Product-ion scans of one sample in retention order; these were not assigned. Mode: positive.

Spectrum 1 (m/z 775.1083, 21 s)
mz <- c(622.028, 137.060, 154.086, 623.033, 138.063)
intensity <- c(999, 371, 227, 145, 63)

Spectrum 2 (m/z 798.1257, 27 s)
mz <- c(160.076, 622.028, 177.102, 161.079, 178.104)
intensity <- c(999, 345, 212, 148, 43)

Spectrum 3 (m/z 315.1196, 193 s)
mz <- c(149.059, 105.033, 150.064)
intensity <- c(999, 343, 133)

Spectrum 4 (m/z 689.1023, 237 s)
mz <- c(621.113, 489.070, 622.112, 435.057, 603.102, 490.075, 405.048, 387.046, 471.063, 623.124, 459.065, 604.100, 663.121, 540.011)
intensity <- c(999, 525, 301, 146, 127, 119, 119, 110, 72, 61, 53, 48, 48, 47)

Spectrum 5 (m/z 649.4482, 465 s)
mz <- c(649.452, 337.106, 338.110)
intensity <- c(999, 393, 43)

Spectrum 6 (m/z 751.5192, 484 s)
mz <- c(751.514, 148.995, 247.216, 577.518)
intensity <- c(999, 56, 52, 48)

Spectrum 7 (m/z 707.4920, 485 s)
mz <- c(707.492, 578.517, 291.233)
intensity <- c(999, 42, 33)

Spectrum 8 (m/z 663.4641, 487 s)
mz <- c(663.466, 622.030)
intensity <- c(999, 43)

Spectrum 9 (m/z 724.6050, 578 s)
mz <- c(148.997, 597.485, 724.606, 601.518, 599.504, 575.501, 602.525, 598.486, 603.538, 576.511, 600.506, 443.255, 467.250, 183.043, 578.519, 167.010, 263.235, 95.086)
intensity <- c(999, 513, 512, 455, 265, 261, 201, 191, 164, 125, 109, 91, 89, 74, 73, 69, 69, 66)

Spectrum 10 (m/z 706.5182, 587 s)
mz <- c(577.517, 578.519, 183.043, 579.519, 108.085, 576.504, 337.101, 175.132, 313.269, 265.248, 239.234, 339.289, 121.102)
intensity <- c(999, 422, 111, 102, 101, 89, 71, 62, 56, 56, 51, 42, 42)

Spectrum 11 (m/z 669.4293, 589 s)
mz <- c(669.429, 667.402, 646.424, 573.485, 575.503, 646.924, 87.045)
intensity <- c(999, 193, 135, 60, 55, 53, 48)

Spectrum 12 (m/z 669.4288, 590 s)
mz <- c(669.430, 667.402, 575.507, 646.920, 646.424, 573.491, 647.431)
intensity <- c(999, 143, 98, 90, 60, 47, 39)

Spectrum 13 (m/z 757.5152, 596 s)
mz <- c(757.519, 184.073, 575.502, 755.447, 337.166, 629.552, 576.504, 185.084, 631.561, 630.558, 157.104, 337.106)
intensity <- c(999, 799, 157, 97, 95, 90, 61, 52, 48, 46, 36, 34)

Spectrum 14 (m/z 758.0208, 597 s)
mz <- c(184.073, 758.019, 575.499, 755.451, 756.502, 185.079, 629.559, 576.505, 337.167, 631.575, 389.247, 183.040, 679.468)
intensity <- c(999, 895, 203, 139, 91, 87, 76, 59, 58, 47, 44, 42, 42)

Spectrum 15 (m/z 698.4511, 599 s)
mz <- c(575.504, 698.451, 576.507, 313.274, 577.516, 263.239, 183.044, 573.489, 148.997, 337.275, 239.236, 95.088)
intensity <- c(999, 489, 295, 107, 91, 69, 66, 65, 62, 58, 52, 41)

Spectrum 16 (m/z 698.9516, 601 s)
mz <- c(575.504, 576.506, 698.949, 577.514, 573.485, 183.041, 313.273, 239.238, 263.234, 95.086)
intensity <- c(999, 267, 259, 122, 80, 79, 72, 59, 48, 46)

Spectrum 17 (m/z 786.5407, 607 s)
mz <- c(786.540, 184.073, 659.597, 603.536, 601.516, 599.509, 664.631, 657.586, 365.144, 337.158, 505.336, 660.590, 157.103, 784.583, 186.124)
intensity <- c(999, 637, 82, 77, 61, 61, 54, 52, 41, 36, 36, 33, 32, 30, 28)

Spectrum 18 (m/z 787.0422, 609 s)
mz <- c(787.040, 184.074, 785.524, 603.538, 601.522, 659.602, 664.631, 784.589, 447.292, 337.170, 337.274, 621.413, 183.040, 666.657, 121.100, 185.077)
intensity <- c(999, 543, 111, 77, 75, 54, 45, 36, 33, 27, 26, 24, 23, 23, 22, 22)

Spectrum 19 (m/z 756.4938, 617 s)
mz <- c(756.492, 184.074, 575.496, 628.541, 629.551, 627.526, 337.171, 337.106, 630.548, 576.513, 339.162, 733.489, 148.999, 263.242, 734.000, 183.034)
intensity <- c(999, 217, 157, 72, 72, 70, 65, 58, 51, 45, 42, 38, 38, 34, 33, 30)

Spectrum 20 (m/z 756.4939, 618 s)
mz <- c(756.492, 184.074, 575.503, 629.544, 337.166, 627.527, 148.996, 533.331, 630.552, 628.524, 475.286, 733.994, 753.489, 573.490, 337.097, 200.123)
intensity <- c(999, 256, 117, 85, 84, 77, 57, 47, 42, 39, 38, 33, 25, 25, 24, 23)

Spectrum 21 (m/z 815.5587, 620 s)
mz <- c(815.561, 337.104, 338.108, 629.555, 686.619, 687.619, 184.072, 631.571, 685.620, 575.507, 425.399, 447.301, 175.138, 389.258, 140.069, 630.554, 369.338, 688.645)
intensity <- c(999, 353, 79, 67, 53, 45, 44, 42, 41, 38, 29, 27, 27, 27, 24, 24, 24, 23)

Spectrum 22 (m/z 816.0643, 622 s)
mz <- c(816.063, 814.556, 687.626, 337.104, 629.551, 688.620, 184.071, 686.616, 737.519, 563.373, 745.483, 621.422, 109.101, 233.170, 630.547, 186.127, 118.090, 338.110)
intensity <- c(999, 88, 67, 66, 55, 49, 46, 39, 32, 31, 29, 29, 26, 26, 25, 23, 23, 22)

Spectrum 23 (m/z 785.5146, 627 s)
mz <- c(785.515, 184.073, 601.519, 599.507, 659.603, 602.515, 337.161, 603.533, 87.044, 184.042, 339.164, 185.079, 657.580)
intensity <- c(999, 500, 197, 134, 79, 62, 61, 61, 57, 45, 45, 44, 41)

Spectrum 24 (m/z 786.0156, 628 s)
mz <- c(786.015, 184.073, 337.172, 87.043, 599.503, 601.517, 603.534, 657.588, 475.290, 762.516, 659.608, 763.012, 763.509, 200.124, 533.333, 183.041, 184.046, 660.600)
intensity <- c(999, 236, 58, 56, 54, 48, 44, 39, 37, 37, 36, 33, 32, 29, 29, 24, 24, 24)

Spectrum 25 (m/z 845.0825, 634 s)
mz <- c(845.083, 843.568, 270.902, 389.250, 601.519, 488.188, 157.102, 563.374, 512.194, 737.502)
intensity <- c(999, 135, 38, 36, 32, 31, 31, 29, 25, 24)

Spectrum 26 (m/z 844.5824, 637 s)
mz <- c(844.578, 599.499, 117.090, 447.295, 679.461, 621.416, 796.442, 170.977, 505.327)
intensity <- c(999, 48, 43, 43, 42, 41, 36, 28, 28)

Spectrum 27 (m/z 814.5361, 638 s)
mz <- c(814.535, 685.607, 417.244, 686.618, 687.626, 812.056, 591.371, 649.408, 533.332, 707.456, 791.527, 792.030, 359.208, 603.524, 200.123, 229.149, 812.617, 418.251)
intensity <- c(999, 64, 50, 43, 36, 36, 32, 30, 27, 24, 23, 21, 20, 19, 19, 19, 19, 16)

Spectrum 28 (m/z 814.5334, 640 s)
mz <- c(814.535, 685.614, 686.620, 591.366, 791.517, 87.045, 687.620, 533.334, 629.549, 627.542, 792.033, 812.074, 707.464, 575.511, 183.047, 766.515, 688.635)
intensity <- c(999, 90, 41, 29, 29, 29, 26, 25, 22, 22, 22, 21, 20, 18, 16, 16, 16)

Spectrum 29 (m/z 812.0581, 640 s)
mz <- c(685.611, 686.613, 791.521, 792.044, 475.285, 533.334, 688.638, 687.628, 812.053, 148.997)
intensity <- c(999, 493, 467, 362, 329, 299, 290, 272, 257, 242)

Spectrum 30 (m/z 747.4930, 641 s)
mz <- c(148.997, 747.487, 745.477, 195.001, 601.524, 603.536, 621.485, 623.501, 625.517, 467.247, 624.503, 599.501, 602.531, 604.538, 577.523, 167.010, 622.490, 575.500)
intensity <- c(999, 521, 427, 365, 328, 284, 276, 239, 235, 212, 186, 162, 159, 114, 107, 83, 82, 75)

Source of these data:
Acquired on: maXis
Sample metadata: method: solvent blank; run type: blank
Data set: GFOP - Food - Plate2 fruit vegetable
